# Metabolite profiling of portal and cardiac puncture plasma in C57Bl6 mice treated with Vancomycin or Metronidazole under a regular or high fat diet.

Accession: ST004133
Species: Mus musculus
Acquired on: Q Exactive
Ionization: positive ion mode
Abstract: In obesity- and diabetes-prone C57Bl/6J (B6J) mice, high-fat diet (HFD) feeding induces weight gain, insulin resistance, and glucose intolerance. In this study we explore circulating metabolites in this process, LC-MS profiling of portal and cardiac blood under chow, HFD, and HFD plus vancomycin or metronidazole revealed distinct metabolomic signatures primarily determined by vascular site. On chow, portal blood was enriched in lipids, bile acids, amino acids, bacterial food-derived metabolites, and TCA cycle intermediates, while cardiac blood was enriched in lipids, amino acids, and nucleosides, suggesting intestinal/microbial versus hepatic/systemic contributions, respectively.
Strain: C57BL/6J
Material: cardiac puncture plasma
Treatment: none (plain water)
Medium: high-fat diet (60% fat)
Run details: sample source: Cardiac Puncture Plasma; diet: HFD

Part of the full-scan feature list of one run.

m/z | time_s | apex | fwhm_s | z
250.986 | 225 | 4.1e5 | 49 | -
185.127 | 225 | 2.2e5 | 11 | -
158.080 | 225 | 2.1e5 | 10 | -
147.076 | 226 | 8.0e5 | 13 | -
208.098 | 226 | 3.9e5 | 11 | -
529.357 | 226 | 2.1e5 | 12 | -
157.066 | 226 | 2.0e5 | 7 | -
312.093 | 226 | 1.9e5 | 11 | -
209.117 | 226 | 6.9e5 | 8 | 1
170.080 | 226 | 1.7e5 | 12 | -
314.085 | 227 | 2.5e6 | 11 | 1
130.049 | 227 | 1.3e6 | 13 | 1
129.065 | 227 | 8.1e5 | 3 | -
123.050 | 227 | 2.0e5 | 4 | -
313.089 | 227 | 1.3e6 | 11 | -
342.116 | 227 | 2.7e5 | 11 | -
154.043 | 228 | 6.6e5 | 15 | -
199.107 | 228 | 2.2e5 | 13 | -
132.065 | 229 | 2.4e5 | 10 | -
248.111 | 229 | 4.6e5 | 13 | 1
302.121 | 230 | 1.2e6 | 16 | 1
209.137 | 230 | 8.5e5 | 15 | 1
154.037 | 230 | 1.7e5 | 15 | -
89.059 | 230 | 2.7e5 | 19 | -
173.077 | 230 | 1.8e5 | 14 | -
162.075 | 230 | 2.0e5 | 13 | -
194.065 | 231 | 2.5e5 | 14 | -
133.085 | 232 | 2.6e5 | 19 | -
90.054 | 232 | 1.7e5 | 12 | -
230.101 | 232 | 7.5e5 | 12 | -
162.054 | 233 | 2.2e5 | 12 | -
168.122 | 233 | 7.2e5 | 16 | -
175.086 | 233 | 8.5e5 | 10 | 1
212.091 | 234 | 2.8e5 | 13 | 1
152.099 | 234 | 2.5e5 | 16 | -
86.060 | 237 | 2.1e5 | 9 | -
480.275 | 238 | 3.6e5 | 13 | 1
498.285 | 238 | 3.8e5 | 13 | -
86.096 | 239 | 2.4e5 | 3 | -
448.334 | 239 | 2.1e5 | 16 | -
146.059 | 240 | 7.5e5 | 8 | -
121.039 | 242 | 6.7e5 | 10 | 1
139.049 | 242 | 1.7e6 | 10 | -
284.205 | 242 | 2.1e5 | 13 | -
267.178 | 244 | 5.1e5 | 13 | -
250.092 | 244 | 1.3e6 | 12 | -
116.053 | 246 | 8.5e5 | 1 | -
202.106 | 246 | 3.7e5 | 11 | -
107.052 | 246 | 2.2e5 | 11 | -
116.046 | 247 | 2.3e5 | 2 | -
187.095 | 247 | 2.1e5 | 13 | -
183.075 | 247 | 2.0e5 | 6 | -
679.121 | 247 | 1.7e5 | 6 | -
169.085 | 247 | 1.7e5 | 9 | -
194.047 | 247 | 6.0e5 | 8 | 1
327.137 | 247 | 1.9e5 | 7 | -
232.189 | 247 | 2.1e5 | 7 | -
115.045 | 247 | 1.9e5 | 2 | -
133.054 | 248 | 4.0e5 | 3 | -
228.194 | 248 | 2.1e5 | 10 | -
138.090 | 248 | 1.8e5 | 10 | -
119.044 | 248 | 1.9e5 | 7 | -
190.106 | 248 | 8.2e5 | 8 | -
74.096 | 248 | 1.0e6 | 36 | -
188.073 | 248 | 9.2e5 | 19 | 1
669.174 | 248 | 3.5e5 | 8 | 1
178.118 | 248 | 3.2e5 | 5 | -
194.065 | 249 | 1.1e6 | 9 | 1
130.049 | 249 | 7.8e5 | 11 | -
155.042 | 249 | 5.7e5 | 6 | -
134.057 | 249 | 5.4e5 | 6 | -
503.865 | 249 | 5.2e5 | 8 | -
474.840 | 249 | 3.3e5 | 8 | -
104.045 | 249 | 3.3e5 | 8 | -
172.096 | 249 | 2.3e5 | 9 | -
231.071 | 249 | 1.7e5 | 8 | -
214.179 | 249 | 3.8e5 | 7 | 1
147.050 | 249 | 2.6e5 | 11 | -
470.849 | 249 | 2.0e5 | 13 | -
72.044 | 249 | 1.9e5 | 6 | -
482.787 | 249 | 1.6e6 | 6 | 1
478.792 | 249 | 5.8e5 | 6 | 1
505.863 | 249 | 5.2e5 | 7 | -
189.061 | 249 | 4.9e5 | 32 | -
147.075 | 249 | 3.5e5 | 8 | -
116.046 | 249 | 3.2e5 | 3 | -
658.504 | 249 | 2.0e5 | 7 | -
480.789 | 249 | 1.6e6 | 6 | -
267.057 | 249 | 1.5e6 | 7 | 1
130.158 | 249 | 9.8e5 | 10 | -
162.054 | 249 | 4.2e5 | 9 | -
146.055 | 249 | 3.9e5 | 8 | -
616.171 | 249 | 3.9e5 | 10 | -
130.060 | 249 | 3.7e5 | 6 | -
342.246 | 249 | 2.4e5 | 11 | -
275.183 | 249 | 2.1e5 | 2 | -
177.075 | 249 | 1.7e5 | 6 | -
174.956 | 249 | 1.7e5 | 6 | -
219.075 | 250 | 4.1e5 | 15 | -
287.108 | 250 | 3.9e5 | 7 | -
73.039 | 250 | 3.4e5 | 6 | -
501.867 | 250 | 1.7e5 | 7 | -
369.349 | 250 | 3.5e5 | 7 | 1
441.327 | 251 | 3.8e5 | 11 | -
176.091 | 251 | 2.2e5 | 7 | -
282.152 | 251 | 3.0e5 | 9 | -
204.085 | 252 | 7.1e5 | 13 | -
499.054 | 252 | 6.6e5 | 45 | -
144.065 | 252 | 3.9e5 | 13 | -
470.347 | 252 | 3.7e5 | 11 | -
159.028 | 252 | 8.5e5 | 10 | -
177.038 | 252 | 4.0e5 | 9 | -
503.048 | 252 | 2.7e5 | 39 | -
130.158 | 252 | 9.8e5 | 2 | -
85.039 | 252 | 2.1e5 | 13 | -
158.080 | 253 | 6.5e5 | 8 | -
499.368 | 253 | 2.3e5 | 13 | -
441.828 | 253 | 2.1e5 | 8 | -
310.184 | 253 | 1.8e5 | 9 | -
713.060 | 254 | 1.8e6 | 46 | -
711.063 | 254 | 1.5e6 | 49 | -
715.058 | 254 | 1.4e6 | 46 | -
446.051 | 254 | 1.1e6 | 47 | -
717.055 | 254 | 7.9e5 | 49 | -
497.057 | 254 | 5.4e5 | 40 | -
393.047 | 254 | 3.8e5 | 46 | -
212.148 | 254 | 3.6e5 | 13 | -
450.045 | 254 | 2.8e5 | 45 | -
142.021 | 254 | 2.1e5 | 9 | -
389.053 | 254 | 1.9e5 | 39 | -
218.064 | 254 | 1.8e5 | 10 | -
501.051 | 254 | 5.4e5 | 39 | -
442.057 | 254 | 3.6e5 | 45 | -
495.060 | 255 | 1.9e5 | 36 | -
180.101 | 255 | 1.9e5 | 7 | -
344.039 | 255 | 1.7e5 | 46 | -
196.125 | 255 | 4.7e5 | 13 | -
209.054 | 256 | 1.9e6 | 13 | -
130.158 | 256 | 1.1e6 | 4 | -
202.070 | 256 | 6.8e5 | 17 | -
217.103 | 256 | 5.7e5 | 10 | -
271.090 | 256 | 3.7e5 | 10 | 1
298.095 | 256 | 2.0e5 | 7 | -
216.122 | 256 | 1.9e5 | 13 | -
216.085 | 256 | 1.1e6 | 17 | -
714.058 | 256 | 2.2e5 | 34 | -
198.075 | 256 | 2.1e5 | 11 | -
155.044 | 256 | 8.2e5 | 10 | 1
179.044 | 256 | 5.7e5 | 12 | -
166.049 | 256 | 2.7e5 | 10 | -
286.101 | 256 | 2.4e5 | 11 | -
184.059 | 257 | 5.6e5 | 14 | -
395.045 | 257 | 2.0e5 | 45 | -
391.050 | 257 | 4.1e5 | 46 | -
210.058 | 257 | 2.1e5 | 10 | -
138.054 | 259 | 8.7e5 | 9 | -
186.075 | 259 | 6.1e5 | 10 | -
707.069 | 259 | 2.0e5 | 45 | -
154.068 | 259 | 3.7e5 | 7 | 1
719.052 | 259 | 3.6e5 | 46 | -
554.053 | 259 | 1.8e5 | 25 | -
130.158 | 259 | 1.1e6 | 2 | -
338.047 | 260 | 1.8e6 | 49 | -
444.054 | 260 | 9.5e5 | 46 | -
709.066 | 260 | 7.9e5 | 48 | -
179.040 | 260 | 5.8e5 | 48 | -
287.042 | 260 | 4.1e5 | 44 | -
552.057 | 260 | 2.3e5 | 29 | -
286.074 | 261 | 9.5e5 | 8 | -
448.048 | 261 | 6.6e5 | 50 | -
285.045 | 261 | 6.0e5 | 47 | -
154.060 | 261 | 4.8e5 | 11 | -
168.065 | 261 | 2.5e5 | 10 | -
152.070 | 261 | 1.8e5 | 7 | 1
166.085 | 261 | 1.8e5 | 7 | -
340.044 | 261 | 1.4e6 | 52 | -
283.048 | 261 | 3.7e5 | 45 | -
336.050 | 261 | 8.7e5 | 51 | -
342.042 | 261 | 5.8e5 | 51 | -
177.042 | 262 | 5.8e5 | 32 | -
434.319 | 262 | 2.7e5 | 9 | 2
712.061 | 262 | 2.2e5 | 31 | -
222.147 | 262 | 1.7e5 | 6 | -
118.086 | 263 | 3.3e5 | 5 | 1
521.382 | 263 | 2.5e5 | 10 | 2
492.361 | 263 | 3.5e5 | 9 | 2
553.056 | 263 | 1.8e5 | 22 | -
263.101 | 263 | 4.4e5 | 11 | -
127.111 | 263 | 1.8e5 | 12 | -
181.037 | 263 | 1.8e5 | 32 | -
463.340 | 264 | 3.9e5 | 9 | 2
173.066 | 264 | 1.8e6 | 6 | 1
153.040 | 264 | 8.4e5 | 9 | -
285.080 | 264 | 3.7e5 | 10 | -
130.060 | 265 | 6.9e5 | 8 | -
253.163 | 265 | 4.7e5 | 7 | -
270.189 | 265 | 2.0e5 | 6 | -
302.068 | 265 | 5.0e5 | 11 | -
328.230 | 266 | 2.5e5 | 9 | -
130.049 | 267 | 5.4e5 | 7 | -
102.066 | 268 | 1.5e6 | 6 | 1
93.036 | 268 | 2.0e6 | 6 | 1
121.071 | 268 | 2.0e6 | 3 | -
274.120 | 268 | 5.0e5 | 6 | -
474.203 | 268 | 4.8e5 | 4 | 1
280.091 | 269 | 1.9e5 | 5 | 1
214.154 | 269 | 2.5e5 | 4 | 1
121.071 | 270 | 1.9e6 | 2 | 1
302.068 | 272 | 7.4e5 | 12 | 1
514.875 | 272 | 1.9e5 | 8 | -
386.272 | 272 | 1.9e5 | 10 | 1
543.395 | 272 | 2.5e5 | 7 | 2
550.626 | 272 | 2.3e5 | 3 | -
514.374 | 273 | 3.3e5 | 8 | -
188.091 | 273 | 2.1e5 | 11 | -
144.981 | 274 | 4.3e5 | 23 | 1
180.064 | 275 | 1.7e6 | 4 | 1
134.044 | 275 | 5.9e5 | 2 | -
485.353 | 275 | 3.4e5 | 8 | 2
158.044 | 275 | 5.4e5 | 7 | -
214.025 | 275 | 2.3e5 | 5 | 1
130.049 | 276 | 1.6e6 | 10 | -
162.054 | 276 | 2.3e5 | 7 | -
176.054 | 276 | 1.4e6 | 4 | 1
83.060 | 276 | 7.2e5 | 8 | -
134.044 | 276 | 6.5e5 | 2 | 1
456.332 | 276 | 2.8e5 | 7 | -
190.070 | 277 | 1.7e6 | 9 | 1
176.054 | 277 | 1.3e6 | 3 | -
220.018 | 277 | 5.6e5 | 8 | -
172.059 | 277 | 4.4e5 | 9 | -
148.060 | 277 | 2.0e5 | 9 | -
222.015 | 277 | 2.0e5 | 8 | -
140.106 | 278 | 5.3e5 | 12 | 1
83.060 | 279 | 6.9e5 | 2 | -
122.096 | 279 | 2.4e5 | 9 | 1
210.096 | 279 | 2.1e5 | 9 | -
366.099 | 279 | 2.0e5 | 1 | -
301.072 | 279 | 2.0e5 | 12 | -
304.297 | 279 | 1.7e6 | 7 | 1
332.328 | 279 | 9.7e5 | 7 | 1
76.039 | 279 | 3.8e5 | 5 | -
276.072 | 279 | 3.4e5 | 6 | -
137.045 | 279 | 2.7e5 | 5 | -
228.267 | 279 | 2.3e5 | 8 | 1
203.052 | 279 | 2.2e5 | 9 | -
594.427 | 279 | 1.7e5 | 4 | 2
118.049 | 279 | 4.6e5 | 5 | -
285.088 | 279 | 4.4e5 | 8 | 1
131.162 | 279 | 2.6e5 | 12 | -
186.221 | 280 | 3.7e5 | 8 | 1
204.086 | 280 | 1.8e5 | 6 | -
127.038 | 280 | 4.9e5 | 12 | -
565.407 | 280 | 1.9e5 | 5 | 2
74.096 | 280 | 2.4e6 | 18 | 1
261.088 | 280 | 3.6e5 | 22 | 1
262.072 | 280 | 2.6e5 | 11 | 1
536.387 | 280 | 2.3e5 | 4 | 2
262.178 | 280 | 6.0e5 | 12 | 1
80.020 | 280 | 3.5e5 | 1 | -
261.129 | 280 | 3.4e5 | 6 | -
102.127 | 281 | 6.3e5 | 14 | -
126.021 | 281 | 1.5e6 | 1 | -
533.322 | 281 | 2.5e5 | 2 | 1
85.028 | 282 | 7.3e5 | 11 | -
154.016 | 282 | 4.1e5 | 2 | -
126.021 | 282 | 2.4e6 | 2 | -
480.274 | 282 | 4.7e5 | 2 | 1
208.026 | 282 | 3.5e5 | 2 | -
97.028 | 282 | 2.9e5 | 10 | -
214.037 | 282 | 2.4e5 | 2 | -
168.031 | 282 | 2.2e6 | 2 | 1
226.036 | 282 | 1.2e6 | 2 | -
145.049 | 282 | 5.8e5 | 12 | -
163.059 | 282 | 4.8e5 | 8 | -
464.280 | 282 | 2.4e5 | 2 | -
337.271 | 282 | 6.0e5 | 2 | -
282.277 | 282 | 4.3e5 | 2 | -
342.136 | 284 | 9.8e5 | 2 | -
284.204 | 284 | 7.1e5 | 1 | -
144.987 | 284 | 2.7e5 | 2 | -
226.127 | 284 | 7.2e5 | 2 | -
81.019 | 284 | 1.3e6 | 3 | -
160.138 | 285 | 9.4e5 | 5 | -
157.025 | 285 | 6.5e5 | 3 | -
139.053 | 285 | 6.4e5 | 10 | -
168.065 | 286 | 1.5e6 | 2 | -
284.204 | 286 | 5.1e5 | 2 | -
239.147 | 286 | 2.7e6 | 11 | -
256.174 | 286 | 1.2e6 | 5 | -
218.047 | 286 | 4.2e5 | 6 | -
130.060 | 286 | 3.7e5 | 2 | -
457.177 | 286 | 7.8e5 | 3 | -
160.140 | 287 | 9.5e5 | 1 | -
240.179 | 287 | 4.3e5 | 6 | -
391.098 | 288 | 1.3e6 | 2 | -
161.026 | 288 | 9.3e5 | 2 | -
160.079 | 288 | 3.3e5 | 9 | -
160.033 | 288 | 1.5e6 | 5 | -
533.521 | 288 | 4.0e5 | 5 | -
640.555 | 289 | 8.5e5 | 6 | -
157.043 | 289 | 8.0e5 | 2 | -
81.019 | 289 | 1.3e6 | 2 | -
160.139 | 290 | 6.6e5 | 2 | -
83.016 | 291 | 8.1e5 | 2 | -
171.148 | 291 | 3.6e5 | 3 | -
79.028 | 291 | 2.3e6 | 3 | -
79.031 | 292 | 1.6e6 | 3 | -
163.059 | 292 | 1.3e6 | 2 | -
79.030 | 292 | 1.6e6 | 2 | -
137.039 | 292 | 1.7e6 | 2 | -
335.003 | 293 | 7.8e5 | 3 | -
101.003 | 293 | 1.8e6 | 9 | -
295.064 | 293 | 1.4e6 | 5 | -
175.001 | 293 | 1.1e6 | 2 | -
239.992 | 293 | 2.3e5 | 2 | -
408.465 | 294 | 2.4e5 | 3 | -
151.061 | 294 | 3.2e5 | 4 | -
160.030 | 294 | 1.3e6 | 6 | -
386.143 | 294 | 2.3e5 | 6 | -
85.028 | 295 | 1.7e6 | 7 | -
127.038 | 295 | 1.2e6 | 4 | -
97.028 | 295 | 7.0e5 | 7 | -
290.074 | 295 | 4.5e5 | 2 | -
160.137 | 296 | 4.2e5 | 5 | -
172.955 | 296 | 5.2e5 | 1 | -
160.024 | 296 | 3.9e5 | 5 | -
616.171 | 296 | 1.8e5 | 5 | -
383.113 | 296 | 7.0e5 | 3 | -
271.090 | 296 | 1.9e6 | 7 | -
427.105 | 296 | 1.0e6 | 2 | -
139.049 | 296 | 8.7e5 | 6 | -
181.089 | 296 | 5.6e5 | 4 | -
83.016 | 296 | 1.7e5 | 2 | -
294.001 | 297 | 3.9e5 | 4 | -
410.048 | 297 | 3.4e5 | 2 | -
408.456 | 297 | 2.0e5 | 5 | -
300.199 | 297 | 4.2e5 | 2 | -
533.322 | 297 | 6.1e5 | 2 | -
81.025 | 298 | 2.1e6 | 2 | -
366.099 | 298 | 9.9e5 | 3 | -
559.146 | 298 | 5.4e5 | 2 | -
537.165 | 298 | 4.7e5 | 2 | -
145.049 | 298 | 2.5e6 | 10 | -
163.059 | 298 | 1.4e6 | 7 | -
162.075 | 298 | 1.0e6 | 6 | -
205.055 | 298 | 6.0e5 | 3 | -
144.065 | 298 | 3.4e5 | 3 | -
272.094 | 298 | 2.6e5 | 4 | -
81.025 | 298 | 1.8e6 | 3 | -
219.025 | 298 | 4.4e5 | 3 | -
365.103 | 298 | 3.0e5 | 2 | -
342.137 | 299 | 2.7e5 | 5 | -
155.052 | 299 | 2.4e5 | 4 | -
137.040 | 299 | 2.0e6 | 5 | -
200.100 | 299 | 3.1e5 | 1 | -
100.075 | 299 | 2.5e5 | 4 | -
360.147 | 299 | 2.7e5 | 2 | -
137.040 | 300 | 2.4e6 | 2 | -
136.039 | 300 | 1.5e6 | 4 | -
244.077 | 300 | 1.1e6 | 7 | -
270.083 | 300 | 6.7e5 | 3 | -
344.080 | 300 | 5.5e5 | 2 | -
177.065 | 300 | 4.5e5 | 1 | -
259.102 | 300 | 4.4e5 | 5 | -
137.051 | 300 | 1.5e6 | 5 | -
146.979 | 300 | 3.3e5 | 2 | -
625.514 | 301 | 9.4e5 | 4 | 1
651.529 | 301 | 4.2e5 | 3 | -
580.412 | 301 | 3.2e5 | 6 | 2
609.431 | 301 | 2.2e5 | 4 | -
603.287 | 301 | 2.1e5 | 2 | -
137.052 | 302 | 3.6e5 | 2 | -
227.149 | 302 | 4.1e5 | 3 | -
623.497 | 302 | 2.2e5 | 2 | -
689.484 | 302 | 2.0e5 | 1 | -
130.049 | 302 | 1.9e5 | 6 | -
240.151 | 303 | 2.0e5 | 3 | -
599.499 | 303 | 2.2e6 | 3 | 1
551.392 | 303 | 4.2e5 | 7 | 2
360.162 | 303 | 2.1e5 | 6 | -
100.075 | 303 | 2.2e5 | 2 | -
81.025 | 304 | 8.6e5 | 4 | -
168.122 | 304 | 2.1e5 | 2 | -
275.991 | 304 | 1.8e5 | 1 | -
181.052 | 304 | 1.7e5 | 4 | -
601.515 | 304 | 9.4e5 | 3 | -
216.084 | 304 | 7.9e5 | 77 | -
152.056 | 304 | 3.7e5 | 5 | -
660.465 | 304 | 3.6e5 | 2 | 2
474.324 | 305 | 3.1e5 | 4 | -
74.096 | 305 | 1.3e6 | 4 | -
269.099 | 305 | 1.2e6 | 6 | -
522.371 | 305 | 4.2e5 | 6 | 2
631.445 | 305 | 5.9e5 | 4 | 2
602.518 | 305 | 4.2e5 | 3 | -
483.373 | 305 | 3.1e5 | 3 | 2
466.172 | 306 | 2.1e5 | 3 | -
137.064 | 306 | 2.0e5 | 1 | -
202.052 | 306 | 1.9e5 | 5 | -
